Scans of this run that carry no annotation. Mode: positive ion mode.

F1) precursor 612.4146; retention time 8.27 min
184.0777	23
283.2694	24
609.9083	20
612.4155	999

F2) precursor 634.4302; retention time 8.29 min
184.0761	37
226.9548	56
631.0730	55
631.4371	279
632.4471	139
634.4258	999

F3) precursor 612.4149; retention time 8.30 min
389.2524	14
505.3315	12
557.1730	15
612.4146	999

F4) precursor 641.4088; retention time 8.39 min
134.0573	11
184.0723	10
283.2652	21
301.2105	36
302.2185	10
331.2171	11
385.2743	17
638.3773	23
639.3916	242
641.4080	999

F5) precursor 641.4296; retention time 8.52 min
283.2635	14
311.2959	15
339.2161	27
357.2308	14
358.2368	10
390.8527	13
638.3763	11
639.3897	143
641.4299	999

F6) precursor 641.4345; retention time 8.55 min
117.0934	7
283.2604	9
447.2978	11
638.3770	8
639.3914	53
641.4330	999

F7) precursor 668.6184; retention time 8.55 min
283.2636	919
284.2663	228
311.2939	999
312.2986	229
668.6152	497

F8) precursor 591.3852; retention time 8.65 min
589.3721	49
591.3845	999

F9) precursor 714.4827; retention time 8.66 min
123.1142	22
184.0731	386
306.2790	23
311.2942	24
312.3060	24
575.5015	419
576.5057	98
577.5237	32
711.4517	21
714.4811	999

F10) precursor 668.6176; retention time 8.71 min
283.2630	999
284.2646	205
311.2941	972
312.2966	173
668.6186	454

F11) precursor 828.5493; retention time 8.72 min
86.0973	124
146.9820	409
184.0734	999
623.5045	147
645.4845	667
646.4896	349
769.4737	612
770.4761	322
771.4880	92
828.5480	668

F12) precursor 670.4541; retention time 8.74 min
283.2628	579
284.2665	112
311.2946	564
312.2981	120
668.6157	266
670.4534	999

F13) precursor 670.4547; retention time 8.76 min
283.2634	505
284.2663	76
311.2943	476
312.2971	90
668.6151	174
670.4538	999

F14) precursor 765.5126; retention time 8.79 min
146.9830	41
164.0091	47
184.0735	999
185.0772	64
623.5028	41
625.5184	101
765.5150	451

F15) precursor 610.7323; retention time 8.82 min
283.2672	49
608.0443	50
610.7312	999

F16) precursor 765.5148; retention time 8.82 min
164.0086	64
184.0730	999
185.0759	69
625.5145	104
626.5178	56
765.5129	456

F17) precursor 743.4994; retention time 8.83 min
164.0070	43
184.0730	999
185.0751	48
601.5167	394
602.5206	139
603.5297	51
703.4665	44
743.4995	450

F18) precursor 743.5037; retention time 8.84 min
184.0733	999
185.0776	42
601.5164	281
602.5209	98
603.5292	51
703.4599	71
743.5007	500

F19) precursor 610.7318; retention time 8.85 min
283.2660	48
371.2339	41
608.7220	52
609.0364	43
610.7338	999

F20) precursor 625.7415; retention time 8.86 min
393.9698	70
475.9948	44
477.9878	82
540.0043	164
541.0071	57
558.0096	55
622.0256	992
623.0285	999
624.0304	169
625.7415	150

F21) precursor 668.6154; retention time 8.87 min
283.2631	991
284.2673	161
311.2938	999
312.2968	225
668.6164	435

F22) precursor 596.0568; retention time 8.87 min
184.0725	72
241.2225	37
255.2339	62
256.2349	39
460.8073	39
596.0543	999

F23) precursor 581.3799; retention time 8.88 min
240.9186	74
330.8836	60
400.8412	56
422.8288	57
450.8057	54
579.3737	53
581.3813	999

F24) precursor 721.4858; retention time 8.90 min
184.0729	999
185.0769	47
279.2690	59
361.2733	410
362.2771	83
364.2604	83
542.4874	142
666.4776	106
718.5682	48
721.4874	719

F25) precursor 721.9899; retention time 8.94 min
146.9827	55
184.0724	999
361.2719	315
362.2749	113
364.2606	68
542.4901	79
583.5063	44
666.4724	65
719.5579	44
721.9886	668

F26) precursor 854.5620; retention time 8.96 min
146.9813	605
184.0732	555
649.5208	199
671.4965	950
672.5010	527
673.5086	318
795.4871	782
796.4939	442
797.5023	190
854.5624	999

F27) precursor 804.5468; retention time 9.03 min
86.0968	67
146.9814	450
184.0728	999
599.4988	113
600.5016	60
621.4813	537
622.4846	220
745.4729	406
746.4768	204
804.5465	550

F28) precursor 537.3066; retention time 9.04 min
536.6063	30
537.3077	999
537.6909	105

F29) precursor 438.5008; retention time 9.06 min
163.0122	13
214.2534	15
367.1927	25
438.5009	999

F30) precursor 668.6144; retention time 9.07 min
283.2615	999
284.2648	206
311.2926	933
312.2963	243
668.6137	464

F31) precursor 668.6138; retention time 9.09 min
283.2621	943
284.2668	202
311.2930	999
312.2964	259
668.6130	453

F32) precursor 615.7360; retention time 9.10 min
255.2303	41
283.2621	42
447.2899	34
612.5432	34
613.3726	31
615.7361	999

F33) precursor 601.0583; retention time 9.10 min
255.2314	133
256.2379	69
269.2451	121
283.2605	44
473.2982	39
598.3938	72
598.5345	74
598.8979	110
599.5408	41
601.0600	999

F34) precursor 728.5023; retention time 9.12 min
146.9815	477
184.0730	999
339.2844	79
523.4688	163
545.4482	149
546.4521	88
668.4902	80
669.4424	184
670.4473	88
728.4965	858

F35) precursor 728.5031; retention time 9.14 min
86.0962	48
146.9806	350
184.0730	999
337.2709	62
523.4651	122
524.4731	53
545.4489	173
669.4425	186
670.4476	81
728.4958	999

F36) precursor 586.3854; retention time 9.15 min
584.3691	52
586.3868	999

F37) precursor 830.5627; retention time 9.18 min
146.9812	718
184.0729	999
645.4815	207
647.4945	597
648.4988	255
649.5087	290
771.4837	510
772.4849	250
773.5001	343
830.5586	764

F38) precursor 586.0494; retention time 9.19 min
583.3372	49
586.0495	999

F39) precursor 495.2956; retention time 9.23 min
90.9767	21
158.9610	41
226.9505	17
360.8423	16
400.8279	17
495.2947	999

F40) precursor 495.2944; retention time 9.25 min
90.9773	35
158.9628	65
226.9488	44
270.3073	33
492.5371	31
495.2945	999

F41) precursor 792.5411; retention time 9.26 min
146.9806	152
184.0722	999
185.0751	89
605.5427	150
606.5465	66
621.4755	76
651.5272	437
652.5317	271
782.5616	109
790.5383	54

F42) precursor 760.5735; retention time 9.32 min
146.9814	46
184.0721	999
185.0753	58
757.5153	141
758.0147	127
758.5236	57
760.5778	63

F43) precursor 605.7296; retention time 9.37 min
104.1068	56
184.0717	191
602.4703	80
603.3924	38
605.7295	999

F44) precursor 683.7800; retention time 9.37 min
283.2556	60
297.2765	100
311.2923	339
312.2993	85
398.3623	78
403.2392	37
680.4537	42
681.4303	48
683.7788	999

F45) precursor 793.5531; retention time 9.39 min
146.9803	382
184.0713	999
605.5403	133
606.5478	106
621.4788	105
649.5101	87
651.5248	317
652.5301	147
653.5397	126
754.5275	79

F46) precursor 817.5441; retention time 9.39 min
146.9814	438
184.0716	999
621.4804	239
647.4927	171
745.4721	289
771.4841	204
804.5391	305
805.5477	182
815.5319	564
816.0319	453

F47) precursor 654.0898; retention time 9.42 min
226.9543	41
283.2614	80
311.2921	67
651.4065	54
654.0905	999

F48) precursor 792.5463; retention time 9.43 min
146.9800	334
184.0717	999
605.5416	242
606.5458	103
621.4787	130
651.5270	374
652.5278	159
653.5423	158
745.4724	135
782.5569	173

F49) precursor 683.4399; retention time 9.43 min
283.2580	116
297.2399	56
297.2730	87
311.2922	332
312.2923	102
313.3013	45
398.3531	103
680.3987	47
681.4600	46
683.4433	999

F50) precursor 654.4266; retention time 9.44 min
283.2596	49
311.2921	41
312.2925	30
654.4241	999

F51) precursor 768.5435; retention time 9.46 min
146.9803	402
184.0721	999
185.0742	70
561.5215	89
627.5254	559
628.5325	229
707.4911	240
708.4929	104
754.5224	92
766.5651	236

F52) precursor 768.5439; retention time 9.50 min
146.9811	387
184.0720	999
341.3031	225
627.5259	962
628.5323	440
629.5309	132
707.4896	324
708.4929	177
754.5227	106
766.5598	213

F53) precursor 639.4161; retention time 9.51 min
255.2331	35
283.2586	122
284.2593	29
311.2865	62
639.4147	999

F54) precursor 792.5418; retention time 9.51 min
146.9801	406
164.0077	217
184.0716	999
605.5446	163
621.4739	166
649.5043	272
650.5134	172
733.5035	128
747.4792	152
790.5216	203

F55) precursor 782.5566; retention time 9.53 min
146.9802	398
184.0714	999
575.4954	106
597.4764	228
598.4813	84
721.4659	233
722.4700	110
723.4796	77
780.5393	340
782.5547	200

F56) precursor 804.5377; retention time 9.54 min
86.0957	82
146.9802	428
184.0712	999
599.4950	114
621.4770	490
622.4777	207
745.4667	394
746.4702	173
780.5402	71
804.5407	498

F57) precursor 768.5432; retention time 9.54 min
146.9802	331
184.0712	637
341.3010	328
342.3089	80
627.5250	999
628.5293	472
629.5343	95
707.4875	150
708.4914	124
766.5571	156

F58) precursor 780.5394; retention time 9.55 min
146.9803	589
184.0713	999
575.4952	153
597.4758	288
598.4816	110
599.4904	91
721.4663	281
722.4708	119
723.4821	106
780.5399	440

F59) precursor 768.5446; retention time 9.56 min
146.9802	239
184.0715	433
341.3004	315
627.5256	999
628.5280	435
629.5320	113
707.4844	140
766.1556	97
766.4974	97
766.5571	114

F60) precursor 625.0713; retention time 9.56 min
539.9963	106
558.0080	40
622.0189	999
623.0220	164
625.0767	92

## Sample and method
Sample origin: Mus musculus
Mass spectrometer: impact
Preparation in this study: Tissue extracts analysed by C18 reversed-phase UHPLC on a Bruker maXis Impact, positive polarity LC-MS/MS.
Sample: treatment: GBS colonization; material: cervix; method: C18 RP-UHPLC positive maXis Impact
Accession: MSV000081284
